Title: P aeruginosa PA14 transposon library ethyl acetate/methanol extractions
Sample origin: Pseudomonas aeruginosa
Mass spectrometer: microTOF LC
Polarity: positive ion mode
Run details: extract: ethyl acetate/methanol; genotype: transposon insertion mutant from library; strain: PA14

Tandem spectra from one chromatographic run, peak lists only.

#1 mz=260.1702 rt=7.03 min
large (above 20% of base peak): 147.070 / 175.063 / 188.069
medium (5-20%): 146.061 / 159.066 / 161.068 / 176.068 / 186.059 / 187.062 / 189.076 / 190.085 / 214.123 / 258.145
small (below 5%): 174.052 / 235.090 / 242.149

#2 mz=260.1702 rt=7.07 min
large (above 20% of base peak): 147.069 / 175.061 / 176.067 / 186.053 / 188.071
medium (5-20%): 109.099 / 146.058 / 148.071 / 158.056 / 159.068 / 161.043 / 162.047 / 174.058 / 187.059 / 189.072 / 201.114 / 258.161

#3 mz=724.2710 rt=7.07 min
large (above 20% of base peak): 683.228 / 684.235 / 685.222
medium (5-20%): 333.034 / 359.041 / 361.043 / 415.103 / 549.207 / 667.199 / 668.194 / 686.227
small (below 5%): 494.158 / 556.257 / 627.167

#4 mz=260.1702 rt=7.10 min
large (above 20% of base peak): 146.062 / 147.068 / 175.062
medium (5-20%): 132.051 / 159.065 / 160.074 / 186.051 / 188.069 / 258.149
small (below 5%): 104.047 / 162.048 / 170.097 / 176.073

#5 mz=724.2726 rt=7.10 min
large (above 20% of base peak): 683.230 / 684.232 / 685.231
medium (5-20%): 359.046 / 399.085 / 415.110 / 667.204 / 668.200 / 669.200 / 686.233
small (below 5%): 417.113 / 627.175

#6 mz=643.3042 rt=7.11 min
large (above 20% of base peak): 125.113 / 129.986 / 219.061 / 253.213 / 279.120 / 285.255 / 336.177 / 355.184 / 380.212 / 393.185 / 454.132 / 509.178 / 621.286 / 640.309

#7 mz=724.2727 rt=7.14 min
large (above 20% of base peak): 683.233 / 684.241 / 685.233
medium (5-20%): 335.025 / 415.105 / 433.127 / 667.201 / 669.201 / 686.247
small (below 5%): 244.965 / 434.127 / 435.122 / 627.169 / 668.200

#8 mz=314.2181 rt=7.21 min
large (above 20% of base peak): 118.065 / 129.058 / 146.063 / 147.072 / 154.012 / 172.074 / 173.079 / 174.065 / 175.059 / 176.073 / 185.099 / 186.066 / 188.072 / 189.076 / 193.067 / 196.085 / 216.101 / 230.152 / 296.203 / 312.193
medium (5-20%): 214.128 / 228.145

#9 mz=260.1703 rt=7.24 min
large (above 20% of base peak): 175.065
medium (5-20%): 146.060 / 147.070 / 176.066 / 186.057 / 188.071 / 258.148
small (below 5%): 133.050

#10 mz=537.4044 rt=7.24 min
large (above 20% of base peak): 109.107 / 113.057 / 139.140 / 145.104 / 147.115 / 196.113 / 261.219 / 281.053 / 311.308 / 318.263 / 340.095 / 369.210 / 398.222 / 452.325 / 495.368 / 496.311 / 496.575 / 518.530 / 535.312 / 535.460

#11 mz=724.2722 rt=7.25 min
large (above 20% of base peak): 683.237 / 684.247 / 685.238
medium (5-20%): 254.098 / 280.115 / 281.085 / 285.182 / 333.032 / 342.249 / 359.054 / 397.091 / 399.080 / 417.101 / 433.142 / 549.235 / 627.168 / 629.196 / 667.216 / 668.221 / 669.215 / 686.440 / 687.232

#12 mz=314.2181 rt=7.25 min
large (above 20% of base peak): 175.062 / 188.066 / 314.214
medium (5-20%): 115.038 / 144.085 / 146.072 / 147.064 / 156.077 / 174.056 / 183.064 / 184.118 / 186.056 / 189.077 / 201.074 / 212.063 / 216.111 / 231.150 / 312.189 / 312.362

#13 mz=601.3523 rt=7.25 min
large (above 20% of base peak): 601.345
medium (5-20%): 169.135 / 598.903 / 599.328
small (below 5%): 117.084 / 162.057 / 212.109 / 240.191 / 261.161 / 286.195 / 300.086 / 311.297 / 321.170 / 326.181 / 329.239 / 412.233 / 413.269 / 429.163 / 598.376

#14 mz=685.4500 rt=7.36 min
large (above 20% of base peak): 260.169 / 288.192 / 289.156 / 304.185 / 553.334 / 643.347 / 644.304 / 683.411

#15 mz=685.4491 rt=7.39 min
large (above 20% of base peak): 172.107 / 211.088 / 258.136 / 288.202 / 363.170 / 497.239 / 537.375 / 665.474 / 681.838 / 682.924

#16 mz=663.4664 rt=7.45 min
large (above 20% of base peak): 383.147 / 439.209 / 495.272 / 496.274 / 551.335 / 552.337 / 607.390
medium (5-20%): 147.116 / 219.159 / 308.125 / 327.077 / 328.085 / 363.180 / 384.162 / 440.215 / 441.201 / 497.268 / 535.404 / 553.341 / 661.491
small (below 5%): 429.404 / 495.047

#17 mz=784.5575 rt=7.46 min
large (above 20% of base peak): 122.099
medium (5-20%): 119.128 / 123.097 / 124.089 / 439.205 / 440.209 / 495.279 / 551.327 / 607.397
small (below 5%): 123.021 / 148.123

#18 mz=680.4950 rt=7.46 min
large (above 20% of base peak): 439.209 / 495.268 / 496.274 / 551.330 / 607.394 / 608.411 / 663.465
medium (5-20%): 181.078 / 256.228 / 260.161 / 308.147 / 359.165 / 363.178 / 383.144 / 384.118 / 440.196 / 497.288 / 539.379 / 552.336 / 553.339 / 554.419 / 609.414

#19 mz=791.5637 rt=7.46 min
large (above 20% of base peak): 129.103 / 130.161
medium (5-20%): 124.069 / 219.178 / 383.157 / 495.281 / 496.277 / 537.407 / 539.364 / 551.317 / 552.335 / 553.354 / 554.344 / 643.042

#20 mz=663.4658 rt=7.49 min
large (above 20% of base peak): 439.210 / 440.209 / 495.271 / 496.271 / 551.338 / 607.400
medium (5-20%): 251.041 / 307.126 / 327.083 / 383.139 / 384.152 / 472.988 / 552.341 / 553.357 / 608.400
small (below 5%): 147.108 / 256.922 / 497.280

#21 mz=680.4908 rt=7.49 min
large (above 20% of base peak): 383.138 / 439.207 / 440.211 / 495.272 / 496.274 / 551.335 / 552.336 / 607.399 / 608.408 / 663.455
medium (5-20%): 328.097 / 341.203 / 353.246 / 384.146 / 441.320 / 485.308 / 497.274 / 610.412 / 640.619 / 677.438 / 678.433 / 680.483

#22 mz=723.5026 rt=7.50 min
large (above 20% of base peak): 685.444 / 686.445
medium (5-20%): 495.271 / 551.337 / 607.400 / 663.469

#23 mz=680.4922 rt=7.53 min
large (above 20% of base peak): 383.135 / 439.203 / 440.202 / 495.269 / 496.270 / 551.331 / 552.342 / 607.390 / 608.400 / 663.463 / 677.431
medium (5-20%): 327.080 / 429.269 / 437.776 / 441.237 / 462.563 / 497.292 / 551.463 / 553.342 / 591.905 / 665.448 / 678.418

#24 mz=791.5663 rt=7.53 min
large (above 20% of base peak): 129.105 / 130.159
medium (5-20%): 69.066 / 122.103 / 130.104 / 131.167 / 133.080 / 384.141 / 551.328 / 598.358
small (below 5%): 495.263 / 577.341 / 664.649 / 751.430

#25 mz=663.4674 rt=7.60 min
large (above 20% of base peak): 440.201 / 495.266 / 551.327 / 552.334 / 607.393
medium (5-20%): 130.154 / 251.048 / 260.153 / 307.104 / 327.066 / 339.223 / 384.143 / 439.210 / 495.601 / 496.257 / 553.332 / 554.323 / 608.423 / 661.592

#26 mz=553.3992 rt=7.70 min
large (above 20% of base peak): 313.182
medium (5-20%): 263.202 / 298.342 / 314.182 / 315.171 / 550.628 / 551.630
small (below 5%): 440.270 / 496.358

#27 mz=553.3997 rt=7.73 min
large (above 20% of base peak): 313.181
medium (5-20%): 314.182 / 315.183 / 550.624
small (below 5%): 551.631

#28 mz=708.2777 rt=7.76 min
large (above 20% of base peak): 667.238 / 668.238 / 669.230
medium (5-20%): 299.016 / 317.039 / 383.082 / 385.080 / 399.107 / 401.091 / 417.107 / 433.120 / 651.206 / 652.209 / 653.198 / 670.237 / 685.248 / 686.258
small (below 5%): 301.024 / 595.148 / 611.160 / 687.250

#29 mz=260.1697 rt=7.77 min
large (above 20% of base peak): 175.062 / 260.166
medium (5-20%): 133.056 / 146.058 / 147.071 / 148.074 / 159.068 / 186.056 / 188.067 / 190.088
small (below 5%): 173.086 / 187.060 / 213.139 / 258.151

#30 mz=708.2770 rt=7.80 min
large (above 20% of base peak): 667.234 / 668.239 / 669.232
medium (5-20%): 301.025 / 315.053 / 321.155 / 333.059 / 383.089 / 399.081 / 415.100 / 433.118 / 651.199 / 652.215 / 653.194 / 670.231
small (below 5%): 317.032 / 417.115 / 434.120 / 463.042 / 495.270 / 654.208 / 685.242
